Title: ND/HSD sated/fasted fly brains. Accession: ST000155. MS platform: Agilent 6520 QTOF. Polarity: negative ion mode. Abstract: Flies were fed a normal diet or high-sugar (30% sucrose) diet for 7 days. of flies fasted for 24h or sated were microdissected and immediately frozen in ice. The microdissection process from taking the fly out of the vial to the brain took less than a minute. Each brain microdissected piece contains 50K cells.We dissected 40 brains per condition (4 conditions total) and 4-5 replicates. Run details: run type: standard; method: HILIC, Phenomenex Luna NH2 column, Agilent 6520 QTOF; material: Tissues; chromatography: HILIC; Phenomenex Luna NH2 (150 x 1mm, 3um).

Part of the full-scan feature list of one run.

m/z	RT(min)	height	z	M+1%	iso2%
491.009	19.26	3.3e3	-	-	-
328.962	19.26	3.0e3	-	-	-
502.956	19.26	1.9e3	-	-	-
525.077	19.26	1.6e3	-	-	-
490.050	19.26	1.5e3	-	-	-
157.128	19.26	1.4e3	-	-	-
259.025	19.28	8.0e4	-	-	-
289.035	19.28	7.7e4	-	-	-
96.973	19.28	1.2e4	-	-	-
549.063	19.28	8.1e3	1	19	-
199.004	19.28	3.8e3	-	-	-
543.068	19.28	3.7e3	-	-	-
241.005	19.28	3.2e3	-	-	-
521.015	19.28	2.6e3	-	-	-
542.990	19.28	2.2e3	-	-	-
307.995	19.28	1.7e3	-	-	-
371.016	19.28	1.7e3	-	-	-
555.083	19.28	1.6e3	-	-	-
542.072	19.30	1.8e4	-	-	-
337.002	19.30	1.7e4	1	13	7
291.085	19.30	9.8e3	1	14	-
414.979	19.30	7.7e3	1	16	19
404.943	19.30	3.7e3	-	-	-
579.065	19.30	3.1e3	-	-	-
696.144	19.30	3.1e3	1	28	-
463.096	19.30	2.8e3	-	-	-
422.967	19.30	2.5e3	-	-	-
282.972	19.30	2.5e3	-	-	-
261.029	19.30	2.0e3	-	-	-
374.999	19.30	1.5e3	-	-	-
367.012	19.31	1.7e4	1	16	-
492.957	19.31	2.9e3	1	25	-
183.001	19.31	2.8e3	-	-	-
156.945	19.31	2.4e3	-	-	-
500.935	19.31	2.3e3	-	-	-
522.967	19.31	2.2e3	-	-	-
249.987	19.31	1.8e3	-	-	-
312.983	19.31	1.7e3	-	-	-
195.908	19.31	1.5e3	-	-	-
330.987	19.33	3.3e3	-	-	-
